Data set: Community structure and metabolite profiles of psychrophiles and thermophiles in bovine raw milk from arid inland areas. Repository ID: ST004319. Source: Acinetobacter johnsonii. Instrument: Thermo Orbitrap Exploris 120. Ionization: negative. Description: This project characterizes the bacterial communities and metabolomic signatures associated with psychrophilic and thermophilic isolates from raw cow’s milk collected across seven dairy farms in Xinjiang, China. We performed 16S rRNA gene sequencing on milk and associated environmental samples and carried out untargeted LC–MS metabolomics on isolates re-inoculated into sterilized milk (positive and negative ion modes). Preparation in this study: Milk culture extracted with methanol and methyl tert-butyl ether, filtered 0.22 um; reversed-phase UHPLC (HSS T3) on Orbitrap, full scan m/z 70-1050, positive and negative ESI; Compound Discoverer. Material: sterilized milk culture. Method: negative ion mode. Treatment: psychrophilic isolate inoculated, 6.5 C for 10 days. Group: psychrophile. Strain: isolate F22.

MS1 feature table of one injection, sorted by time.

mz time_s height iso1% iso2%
412.9240 44 2.4e4 - -
144.0307 44 2.3e4 - -
236.8062 44 2.3e4 - -
270.9764 44 2.2e4 - -
160.8424 44 2.1e4 - -
193.8161 44 2.1e4 - -
160.0620 44 2.0e4 - -
266.9690 44 1.9e4 - -
275.9362 44 1.9e4 - -
292.1047 44 1.9e4 - -
217.1086 44 1.9e4 - -
154.8693 44 1.8e4 - -
245.0441 44 1.8e4 - -
485.1525 44 1.7e4 - -
148.9501 44 1.7e4 - -
172.9474 44 1.7e4 - -
174.0415 44 1.5e4 - -
289.0703 44 1.5e4 - -
175.0616 44 1.5e4 - -
204.8259 44 1.5e4 - -
416.9266 44 1.4e4 - -
196.8551 44 1.4e4 - -
318.9369 44 1.4e4 - -
202.8289 44 1.4e4 - -
152.0358 44 1.4e4 - -
156.8661 44 1.3e4 - -
126.0201 44 1.3e4 - -
198.0889 44 1.2e4 - -
125.0360 44 1.2e4 - -
304.9466 44 1.1e4 - -
280.7854 44 1.0e4 - -
155.9116 44 1.6e5 - -
157.9087 44 1.3e5 - -
187.0425 44 7.1e4 - -
170.9975 44 5.6e4 - -
206.7924 44 4.7e4 - -
172.8430 44 3.1e4 - -
174.8400 44 2.5e4 - -
157.8633 44 2.0e4 - -
186.0460 44 1.9e4 - -
211.8860 44 1.7e4 - -
185.0573 44 1.6e4 - -
118.8998 44 1.5e4 - -
154.8990 44 1.5e4 - -
186.0777 44 1.3e4 - -
124.9919 44 1.3e4 - -
171.9474 45 1.3e5 - -
254.8827 45 1.2e5 - -
252.8848 45 1.1e5 - -
193.8548 45 1.0e5 - -
171.8891 45 6.3e4 - -
140.9866 45 6.2e4 - -
112.9554 45 5.2e4 - -
173.8861 45 4.6e4 - -
119.9474 45 3.2e4 - -
347.8811 45 1.6e4 - -
272.7943 45 1.6e4 - -
234.8204 45 1.1e4 - -
343.8866 45 9.9e4 25 78
198.9083 45 9.7e4 - -
275.9968 45 6.7e4 - -
321.0072 45 6.6e4 - -
220.8736 45 4.0e4 - -
332.8602 45 3.6e4 - -
200.9052 45 3.2e4 - -
192.8566 45 2.1e4 - -
165.8948 45 2.0e4 - -
270.7975 45 1.7e4 - -
130.9927 45 1.2e4 - -
101.0248 45 1.1e5 - -
180.8425 45 8.3e4 - -
150.8901 45 3.0e4 - -
262.8282 45 2.7e4 - -
190.8599 45 2.0e4 - -
103.0404 45 2.0e4 - -
354.9572 45 1.9e4 - -
309.9472 45 1.6e4 - -
357.9387 45 1.5e4 - -
260.9082 45 1.2e4 - -
178.8445 46 7.6e4 - -
246.8955 46 5.2e4 - -
249.8925 46 4.3e4 - -
280.8676 46 2.8e4 - -
339.9282 46 2.7e4 - -
260.8991 46 2.2e4 - -
219.8756 46 1.8e4 - -
279.9612 46 1.8e4 - -
213.9512 46 1.7e4 - -
347.9259 46 1.4e4 - -
227.9310 46 1.2e4 - -
244.8976 46 1.4e5 - -
227.9612 46 6.0e4 - -
728.2128 46 5.6e4 27 -
217.8788 46 3.4e4 - -
890.2655 46 3.3e4 - -
115.9211 46 2.7e4 - -
240.9028 46 2.6e4 - -
310.9048 46 1.8e4 - -
651.1372 46 1.3e4 - -
159.9196 46 1.2e4 - -
